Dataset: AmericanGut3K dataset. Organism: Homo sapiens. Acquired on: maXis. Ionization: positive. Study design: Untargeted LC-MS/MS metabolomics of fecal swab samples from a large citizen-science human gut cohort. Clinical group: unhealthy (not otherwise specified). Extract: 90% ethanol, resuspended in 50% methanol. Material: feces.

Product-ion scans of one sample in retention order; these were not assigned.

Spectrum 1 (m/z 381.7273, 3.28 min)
strong (>30%): 89.0594 133.0848 144.0769 166.0903 177.1128 188.1027 373.2134
medium (5-30%): 210.1181 221.1406 232.1315 233.0693 254.1438 362.2198 373.7123

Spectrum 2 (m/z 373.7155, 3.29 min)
strong (>30%): 89.0592 133.0857 144.0767 166.0914
medium (5-30%): 90.0608 134.0896 175.0947 177.1107 188.1038 210.1167 221.1399 232.1295
weak (<5%): 217.1074 265.1527

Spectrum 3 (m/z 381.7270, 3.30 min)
strong (>30%): 89.0591 133.0848 144.0766 166.0900 177.1118 188.1035 373.2131
medium (5-30%): 210.1163 221.1392 232.1295 254.1427 362.2234 362.7249 373.7130

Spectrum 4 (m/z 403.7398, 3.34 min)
strong (>30%): 89.0593 133.0847 144.0770 166.0892 177.1119 188.1041 210.1165 232.1305 395.2265
medium (5-30%): 221.1387 254.1414 384.2363 384.7378 395.7273

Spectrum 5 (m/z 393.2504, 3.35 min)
strong (>30%): 89.0588 133.0853 177.1119
medium (5-30%): 102.0667 124.0810 144.0766 155.0983 166.0899 188.1026 199.1250 210.1177 221.1385 243.1501 384.2353

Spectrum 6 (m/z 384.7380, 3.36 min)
strong (>30%): 89.0589 102.0676 133.0857 155.0992 177.1113
medium (5-30%): 80.0540 111.0720 124.0814 131.0698 146.0936 175.0964 199.1236 221.1379 265.1632

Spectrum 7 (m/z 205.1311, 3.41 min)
strong (>30%): 205.1322
medium (5-30%): 171.0671 178.1176
weak (<5%): 120.0805 179.1163

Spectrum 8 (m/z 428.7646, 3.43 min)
strong (>30%): 89.0591 133.0843 155.0993 177.1122
medium (5-30%): 80.0543 90.0638 102.0681 124.0802 134.0896 146.0931 168.1053 175.0978 199.1261 221.1364

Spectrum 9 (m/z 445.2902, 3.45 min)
strong (>30%): 89.0598 133.0858 177.1122 188.1054 439.2552 443.2403
medium (5-30%): 87.0451 144.0776 166.0888 221.1378 232.1292 287.1787 436.7753 443.7326

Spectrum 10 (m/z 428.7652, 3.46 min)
strong (>30%): 89.0583 133.0854 155.0998 177.1111
medium (5-30%): 80.0541 87.0426 90.0641 102.0667 124.0813 168.1040 199.1254 221.1336 243.1518 265.1667

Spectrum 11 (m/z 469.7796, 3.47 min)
strong (>30%): 89.0586 133.0849 166.0902 177.1120 188.1016 210.1158 461.2680 461.7694
medium (5-30%): 144.0737 221.1370 232.1297 254.1426 276.1571 462.2732

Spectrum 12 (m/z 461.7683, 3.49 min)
strong (>30%): 89.0591 133.0854 177.1110
medium (5-30%): 102.0669 131.0698 134.0909 144.0768 166.0883 178.1167 188.1039 210.1155 221.1360 232.1309 243.1486

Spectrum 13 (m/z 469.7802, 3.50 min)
strong (>30%): 89.0588 133.0855 144.0774 177.1115 188.1044 254.1435 461.2655
medium (5-30%): 166.0897 210.1186 232.1295 233.0681 243.1525 450.2825 461.7648

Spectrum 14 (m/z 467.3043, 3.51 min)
strong (>30%): 89.0586 133.0847 177.1115
medium (5-30%): 103.0376 166.0898 207.0547 210.1208 221.1382 232.1294 243.1497 450.2833 459.2833 465.2478 465.7486

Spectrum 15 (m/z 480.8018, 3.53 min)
strong (>30%): 89.0589 133.0850 177.1123 188.1030 221.1372
medium (5-30%): 87.0427 90.0630 144.0763 166.0891 199.1260 210.1172 232.1292 243.1520 479.2458

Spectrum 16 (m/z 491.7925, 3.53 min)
strong (>30%): 89.0596 133.0857 144.0768 177.1107 188.1021 483.2783
medium (5-30%): 166.0889 199.1249 210.1154 221.1420 232.1298 254.1450 480.8062 483.7866

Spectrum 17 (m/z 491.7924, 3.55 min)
strong (>30%): 89.0592 133.0853 166.0892 177.1116 188.1033 210.1183 254.1419
medium (5-30%): 87.0418 199.1257 221.1397 472.2939 480.7966 483.2749 483.7845

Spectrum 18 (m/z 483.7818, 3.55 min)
strong (>30%): 89.0589 133.0853 177.1113
medium (5-30%): 90.0646 103.0373 131.0690 155.0990 166.0871 188.1020 210.1218 221.1405 243.1509 481.2615 483.7780

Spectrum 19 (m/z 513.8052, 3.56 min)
strong (>30%): 89.0590 133.0849 177.1113 210.1166 232.1315 505.2918 505.7966
medium (5-30%): 144.0768 166.0910 188.1022 221.1396 254.1427 276.1557 502.8200

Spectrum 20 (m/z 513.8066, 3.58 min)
strong (>30%): 89.0593 133.0856 177.1126 221.1390 254.1406 505.2945 505.7917 513.8022
medium (5-30%): 166.0902 188.0999 276.1566 494.3065 502.8205 506.2919

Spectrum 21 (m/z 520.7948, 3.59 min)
strong (>30%): 87.0450 89.0595 133.0854 177.1132 221.1391 232.1338 262.1298 512.2896 512.7887 520.7951
medium (5-30%): 188.1042 210.1190 261.1315 519.2548

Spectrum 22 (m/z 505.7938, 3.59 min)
strong (>30%): 89.0600 133.0850 177.1100
medium (5-30%): 134.0883 144.0730 166.0887 175.0993 188.1044 199.1261 210.1187 221.1400 232.1290 397.1926 503.3032

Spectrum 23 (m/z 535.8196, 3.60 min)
strong (>30%): 89.0594 133.0846 177.1111 254.1414 527.3063 527.8088 535.8174
medium (5-30%): 188.1002 210.1173 221.1395 232.1310 265.1592 524.8262 525.3289

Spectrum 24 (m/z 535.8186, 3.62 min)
strong (>30%): 89.0591 133.0850 177.1120 221.1390 232.1293 276.1564 527.3085 527.8067 535.8179
medium (5-30%): 166.0903 210.1174 254.1402 524.8266 525.3265

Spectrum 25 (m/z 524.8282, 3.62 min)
strong (>30%): 89.0584 133.0851 144.0778 177.1124 221.1403
medium (5-30%): 80.0553 103.0373 166.0914 188.1069 199.1243 210.1213 232.1336 309.1901 523.2719

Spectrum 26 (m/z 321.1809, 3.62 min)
strong (>30%): 136.0763 150.0904 168.1019 178.0865 196.0983 215.1293 275.1741 303.1698 321.1831
medium (5-30%): 83.0856 108.0803 126.0896 293.1840 304.1709

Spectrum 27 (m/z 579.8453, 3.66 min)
strong (>30%): 89.0590 133.0851 177.1113 571.3319 579.8502
medium (5-30%): 144.0784 221.1369 232.1280 254.1423 276.1572 298.1664 568.8568 571.8351 577.8671

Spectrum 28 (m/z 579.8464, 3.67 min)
strong (>30%): 89.0590 133.0849 177.1106 571.3334 571.8353 579.8459
medium (5-30%): 144.0771 188.1008 210.1145 232.1297 254.1418 568.8531 569.3581 572.3290

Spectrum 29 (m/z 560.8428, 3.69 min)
strong (>30%): 89.0594 133.0852 177.1099
medium (5-30%): 90.0648 124.0800 134.0879 146.0925 155.0995 178.1134 188.1037 199.1234 221.1382 265.1667 397.2403

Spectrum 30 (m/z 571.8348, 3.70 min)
strong (>30%): 89.0586 133.0842 177.1126 188.1038
medium (5-30%): 134.0903 144.0722 166.0909 210.1145 221.1378 232.1264 243.1525 349.1653 560.8427 569.3201

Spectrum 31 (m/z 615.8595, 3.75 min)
strong (>30%): 89.0591 133.0852 177.1116
medium (5-30%): 144.0779 199.1210 210.1168 221.1376 243.1578 254.1437 265.1653 276.1588 283.1776 295.6946 615.8622

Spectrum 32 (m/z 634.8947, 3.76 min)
strong (>30%): 89.0585 133.0849 177.1109 221.1398
medium (5-30%): 80.0545 87.0416 124.0798 188.1069 199.1271 232.1295 265.1617 294.6903 295.6907 633.3381

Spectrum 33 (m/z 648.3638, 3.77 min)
strong (>30%): 645.8817 646.3871 648.3638
medium (5-30%): 89.0578 133.0858 134.0907 144.0773 166.0916 177.1109 188.1011 221.1382 637.3826 637.8730 645.3493

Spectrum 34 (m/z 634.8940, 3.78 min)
strong (>30%): 89.0584 133.0862 177.1117
medium (5-30%): 87.0417 102.0681 134.0880 144.0770 188.1032 210.1189 221.1333 232.1286 254.1451 627.3939 633.3401

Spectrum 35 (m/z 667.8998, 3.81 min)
strong (>30%): 89.0596 133.0853 656.9090 659.3940 665.4230 667.9007
medium (5-30%): 87.0467 117.0908 166.0896 177.1165 221.1334 265.1729 309.1877 665.9084

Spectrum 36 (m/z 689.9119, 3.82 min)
strong (>30%): 89.0597 133.0857 681.3939 687.9352 689.9091
medium (5-30%): 144.0794 166.0908 177.1129 276.1522 678.9295 679.4285 679.9227 681.8939 687.4532

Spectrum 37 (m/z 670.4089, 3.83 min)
strong (>30%): 89.0593 133.0827 177.1132
medium (5-30%): 175.0974 178.1203 199.1234 221.1385 243.1534 265.1655 287.1778 309.1877 659.3926 660.3867 667.8906

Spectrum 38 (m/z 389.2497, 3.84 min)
strong (>30%): 389.2477
medium (5-30%): 387.2318
weak (<5%): 131.0657 139.0056 149.9859 251.1102 280.1967 325.1503 326.0003 351.1115 355.1387 369.0931 371.2106 371.2582

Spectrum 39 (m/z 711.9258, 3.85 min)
strong (>30%): 89.0592 133.0843 700.9318 709.4537 709.9565 711.9254
medium (5-30%): 87.0422 134.0874 144.0782 221.1374 246.1310 353.2139 385.1493 463.2504

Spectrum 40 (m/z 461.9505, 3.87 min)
strong (>30%): 89.0583 124.0812 133.0850 177.1099
medium (5-30%): 102.0664 146.0954 155.0973 164.1056 166.0818 168.1075 199.1269 221.0451 265.1644 287.6819

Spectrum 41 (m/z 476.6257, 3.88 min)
strong (>30%): 89.0584 133.0849 177.1100
medium (5-30%): 80.0552 90.0602 102.0673 124.0793 146.0920 199.1201 221.1367 243.1488 285.1614 371.2300 461.2515

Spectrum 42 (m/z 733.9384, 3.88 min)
strong (>30%): 89.0590 133.0870 177.1108 276.1590 723.4379 731.4665 731.9624 733.9391
medium (5-30%): 131.0721 144.0749 199.1228 227.0113 295.6935 722.9426

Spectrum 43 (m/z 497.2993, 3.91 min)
strong (>30%): 133.0848 215.1262
medium (5-30%): 89.0585 102.0676 124.0807 177.1130 199.1262 216.1343 221.1344 303.1843 347.2087 479.2851 480.2856
weak (<5%): 188.1071

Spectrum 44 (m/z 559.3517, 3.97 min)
strong (>30%): 215.1280
medium (5-30%): 89.0586 133.0846 216.1312 259.1556 303.1788 347.2069 523.3082 541.3216 542.3227 557.6409 559.3502
weak (<5%): 177.1104 524.3099

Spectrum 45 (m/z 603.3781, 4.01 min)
strong (>30%): 215.1271
medium (5-30%): 89.0589 133.0849 216.1308 259.1543 260.1545 303.1786 567.3383 585.3441 586.3516 603.3775
weak (<5%): 177.1153 347.2074 568.3443

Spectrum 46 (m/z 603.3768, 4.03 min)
strong (>30%): 215.1282
medium (5-30%): 89.0587 133.0870 216.1318 217.1328 240.1614 259.1563 303.1790 551.3204 567.3397 585.3510 601.3263 601.6862 603.3842

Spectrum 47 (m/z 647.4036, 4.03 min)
strong (>30%): 215.1273
medium (5-30%): 89.0590 133.0844 197.1181 216.1315 259.1541 303.1793 347.2069 611.3657 612.3669 629.3707 647.4009
weak (<5%): 125.0965 630.3813

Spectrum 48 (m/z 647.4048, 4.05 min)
strong (>30%): 215.1274
medium (5-30%): 89.0586 133.0857 197.1148 216.1308 259.1535 303.1779 347.2071 611.3743 629.3799 647.4030
weak (<5%): 630.3793

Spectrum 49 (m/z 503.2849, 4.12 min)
strong (>30%): 503.2835
medium (5-30%): 89.0567 102.0667 129.0520 133.0860 154.1214 170.1050 177.1120 199.1248 302.1776 500.7885
weak (<5%): 181.1220 247.0757 334.1717

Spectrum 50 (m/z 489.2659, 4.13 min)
strong (>30%): 489.2675
medium (5-30%): 87.0453 89.0584 133.0874 155.0992 167.1087 177.1114 188.1024 199.1223 316.2054 426.1101 471.3333 487.3930 487.7548

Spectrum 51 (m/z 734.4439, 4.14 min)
strong (>30%): 215.1263 259.1561 734.4504
medium (5-30%): 89.0579 133.0893 197.1130 216.1290 259.1328 267.1369 288.0643 299.2367 303.1794 572.7158 717.4325

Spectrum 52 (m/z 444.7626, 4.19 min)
strong (>30%): 117.0903 133.0851 193.0493 215.1264 429.1092
medium (5-30%): 85.0627 171.0964 175.1313 207.0510 215.2151 237.0826 352.6998 425.3109 443.2232

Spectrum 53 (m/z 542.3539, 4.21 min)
strong (>30%): 199.1308 200.1363 542.3569
medium (5-30%): 133.0848 140.0679 155.1055 166.0888 177.1114 221.1308 243.1534 331.2163 395.0326 507.3262 508.3152

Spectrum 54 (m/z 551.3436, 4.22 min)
strong (>30%): 199.1340
medium (5-30%): 89.0577 124.0799 133.0832 146.0965 184.1317 188.1061 241.1825 244.1634 547.3350 548.3174 549.2587 549.3062 549.3344

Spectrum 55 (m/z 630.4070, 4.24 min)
strong (>30%): 133.0837 199.1323 630.4099
medium (5-30%): 89.0600 177.0438 178.0754 202.1024 263.1007 507.3155 523.6808 543.1775 595.3603 604.3377 628.3702

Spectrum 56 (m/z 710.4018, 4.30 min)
strong (>30%): 89.0607 710.4003
medium (5-30%): 133.0871 179.1020 206.0822 225.1990 229.1542 243.1546 325.9988 359.1852 513.9086 538.3441 550.2760 649.3787

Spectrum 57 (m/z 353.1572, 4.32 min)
strong (>30%): 353.1619
medium (5-30%): 95.0596 143.1077 175.1124 176.1188 211.1295 233.1185 261.8880 293.0849 293.1367 319.8748 351.1416 351.1644 351.2176

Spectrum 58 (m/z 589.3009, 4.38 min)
strong (>30%): 299.1400 346.1895 464.2186 466.2346 467.2354 589.3083
medium (5-30%): 177.1112 300.1452 332.1748 333.1815 348.2051 405.2065 406.2075 465.2204

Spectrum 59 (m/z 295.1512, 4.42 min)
strong (>30%): 295.1539
medium (5-30%): 135.1128 153.1330 155.1094 159.0764 173.1154 192.1820 202.1100 215.1281 216.1310 224.1288 235.1290 281.1675 293.1339

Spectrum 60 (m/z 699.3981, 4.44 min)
strong (>30%): 407.2141 408.2209
medium (5-30%): 89.0539 113.0618 180.1008 192.1047 206.0793 210.1112 264.1223 265.1212 280.1137 282.1335 381.2274 696.4274

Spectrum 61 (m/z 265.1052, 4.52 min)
strong (>30%): 265.1028
medium (5-30%): 130.0470 146.1064 171.1064 172.9945 175.0830 205.0504 225.1109 240.1176 246.9465 249.2016 263.1528 263.2354
weak (<5%): 91.0546

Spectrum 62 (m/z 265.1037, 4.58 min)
strong (>30%): 265.1020
medium (5-30%): 105.0713 123.0771 127.0921 161.0923 167.0865 171.9935 172.9921 175.0271 185.0494 221.9631
weak (<5%): 142.0169

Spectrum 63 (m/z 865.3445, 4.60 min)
strong (>30%): 865.3465
medium (5-30%): 83.0607 155.0990 166.0828 213.1537 231.0347 340.1790 344.0198 414.2107 429.1874 546.9860 826.0177 859.3470 863.3952

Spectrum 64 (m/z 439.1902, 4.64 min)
strong (>30%): 439.1933
medium (5-30%): 85.0632 95.0466 115.0833 118.0739 121.0691 133.0967 199.1066 275.1871 317.6966 331.1973 377.1665 379.1677 437.2462

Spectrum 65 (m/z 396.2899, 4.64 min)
strong (>30%): 377.2841
medium (5-30%): 83.0866 105.1082 109.0997 123.0414 125.0602 129.0768 140.0747 245.2027 273.1497 287.1172 336.8520 359.2675 396.2894

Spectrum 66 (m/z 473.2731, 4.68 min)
strong (>30%): 473.2687
medium (5-30%): 143.0348 168.0995 171.1172 193.0820 237.0667 253.9285 269.1025 297.1434 325.2030 327.1498 399.2036 470.1768 470.2451

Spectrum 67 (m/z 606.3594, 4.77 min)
strong (>30%): 527.2449 606.3602
medium (5-30%): 87.0419 131.0723 133.0836 155.0844 203.1142 214.1097 218.0937 227.1498 353.2158 429.1881 486.3737 585.1553

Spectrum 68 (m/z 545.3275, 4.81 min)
strong (>30%): 545.3302
medium (5-30%): 80.0548 117.0939 118.0945 119.0819 133.0874 142.0849 218.0518 231.0660 247.1192 347.1298 348.1682 426.0812 528.7990

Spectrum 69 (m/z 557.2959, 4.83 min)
strong (>30%): 557.2897
medium (5-30%): 122.0627 133.0829 172.1201 175.1320 177.1213 186.1624 263.1088 267.1236 351.1073 353.2250 440.1665 542.4026 555.2388

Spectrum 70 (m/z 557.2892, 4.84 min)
strong (>30%): 557.2933
medium (5-30%): 113.0626 154.0853 163.1086 176.1398 189.1656 215.0569 260.1916 357.2575 395.2315 523.9086 532.1669 554.2715 555.2752

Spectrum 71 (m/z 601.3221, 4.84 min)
strong (>30%): 601.3193
medium (5-30%): 117.0881 195.1769 273.1478 407.2064 599.2648 599.3281
weak (<5%): 133.0894 134.0966 143.1007 163.0644 366.2006 526.2692 550.1715

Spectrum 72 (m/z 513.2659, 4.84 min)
strong (>30%): 513.2620
medium (5-30%): 143.1376 165.0287 295.7024 308.0169 336.2827 371.2185 389.2220 441.3144 455.2024 459.3184 467.5135 475.2928 511.3323

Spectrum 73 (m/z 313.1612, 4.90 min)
strong (>30%): 313.1652
medium (5-30%): 111.0418 151.1181 152.1182 179.1507 183.1427 195.1436 195.1839 197.0871 198.1436 211.1661 241.1597 251.1581 311.1675

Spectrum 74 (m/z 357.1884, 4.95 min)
strong (>30%): 357.1896
medium (5-30%): 187.0594 355.2438
weak (<5%): 81.0713 124.0844 177.1259 179.1458 189.1235 207.0863 225.1633 301.2071 309.1759 340.2183 341.1195

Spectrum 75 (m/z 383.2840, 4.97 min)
strong (>30%): 171.1376
medium (5-30%): 172.1416 365.2517

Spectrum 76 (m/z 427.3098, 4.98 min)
strong (>30%): 171.1376
medium (5-30%): 172.1409 409.2789
weak (<5%): 410.2836

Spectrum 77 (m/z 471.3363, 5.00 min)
strong (>30%): 171.1376
medium (5-30%): 172.1409 453.3060
weak (<5%): 454.3080

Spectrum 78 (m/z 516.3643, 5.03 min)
strong (>30%): 171.1376 514.3582
medium (5-30%): 172.1411 497.3326 498.3363
weak (<5%): 133.0858

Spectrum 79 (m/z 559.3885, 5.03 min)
strong (>30%): 171.1378
medium (5-30%): 133.0860 172.1405 541.3582 542.3616 559.3879

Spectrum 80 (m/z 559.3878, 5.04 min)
strong (>30%): 171.1376
medium (5-30%): 89.0587 133.0849 172.1410 541.3582 542.3612 559.3884

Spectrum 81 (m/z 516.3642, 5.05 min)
strong (>30%): 171.1376
medium (5-30%): 172.1407 497.3313 498.3350 514.3584
weak (<5%): 133.0855

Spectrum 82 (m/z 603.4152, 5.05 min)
strong (>30%): 171.1376
medium (5-30%): 89.0587 133.0854 172.1410 585.3840 603.4133
weak (<5%): 586.3912

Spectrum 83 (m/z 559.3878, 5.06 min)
strong (>30%): 171.1376
medium (5-30%): 133.0856 172.1413 541.3586 542.3621 559.3882
weak (<5%): 89.0590

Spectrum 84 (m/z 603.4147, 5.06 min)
strong (>30%): 171.1376
medium (5-30%): 89.0586 133.0855 172.1412 585.3848 586.3885 603.4147

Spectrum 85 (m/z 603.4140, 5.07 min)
strong (>30%): 171.1376
medium (5-30%): 133.0855 172.1414 585.3841 586.3881 603.4138
weak (<5%): 89.0588

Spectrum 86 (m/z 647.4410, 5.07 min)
strong (>30%): 171.1376
medium (5-30%): 89.0590 133.0852 172.1410 629.4105 647.4401
weak (<5%): 630.4149

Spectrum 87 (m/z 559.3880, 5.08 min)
strong (>30%): 171.1376
medium (5-30%): 89.0583 133.0851 172.1412 541.3584 542.3641 559.3907

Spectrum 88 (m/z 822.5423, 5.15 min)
strong (>30%): 171.1379 822.5436
medium (5-30%): 87.0421 89.0577 133.0872 172.1427 431.2504
weak (<5%): 177.1086 178.1102

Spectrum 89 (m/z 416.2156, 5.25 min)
strong (>30%): 119.0853
medium (5-30%): 120.0874 135.0798

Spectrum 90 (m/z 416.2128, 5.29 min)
strong (>30%): 119.0847
medium (5-30%): 104.0424 120.0869 135.0795
weak (<5%): 107.0840 118.0881 129.0494 241.1855 275.0888 391.1466 414.2541

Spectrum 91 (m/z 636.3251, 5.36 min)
strong (>30%): 143.0824 145.1001 171.1226 199.1508 257.1902 259.1709 459.2320 497.2738 519.2563 559.2715 560.2715 579.2629 581.2688 634.3995
